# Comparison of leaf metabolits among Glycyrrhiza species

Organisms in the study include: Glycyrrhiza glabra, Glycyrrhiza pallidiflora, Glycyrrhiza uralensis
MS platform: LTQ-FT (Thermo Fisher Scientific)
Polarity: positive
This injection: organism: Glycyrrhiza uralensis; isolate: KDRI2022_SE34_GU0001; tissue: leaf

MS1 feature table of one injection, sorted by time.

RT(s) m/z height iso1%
2129 487.209 7.5e4 -
2129 952.449 5.9e4 -
2129 609.272 3.4e4 -
2131 562.214 8.7e4 -
2131 567.169 7.2e4 -
2131 379.039 6.5e4 -
2131 1102.700 3.5e4 -
2131 953.483 3.0e4 -
2132 309.998 8.5e4 -
2132 527.117 8.3e4 -
2132 398.076 3.3e4 -
2132 611.288 2.7e4 -
2134 275.053 5.0e4 -
2134 441.246 3.8e4 -
2136 571.107 8.0e4 -
2136 679.299 7.7e4 -
2136 634.244 5.6e4 -
2136 549.134 4.9e4 -
2136 1060.477 4.2e4 -
2136 543.082 3.8e4 -
2136 610.212 2.4e4 -
2138 556.261 8.1e4 -
2138 561.216 6.6e4 -
2138 996.409 6.5e4 53
2138 776.408 5.6e4 -
2138 530.260 4.4e4 -
2138 952.477 3.6e4 -
2138 459.223 3.1e4 -
2139 645.274 5.9e4 -
2139 1001.365 4.2e4 51
2139 235.177 4.1e4 -
2139 640.318 3.5e4 -
2140 1001.461 4.9e4 -
2140 536.112 3.6e4 -
2142 493.135 3.5e4 -
2142 451.254 3.0e4 -
2142 440.249 2.9e4 -
2142 611.365 1.7e4 -
2143 610.259 2.5e4 -
2143 266.233 1.8e4 -
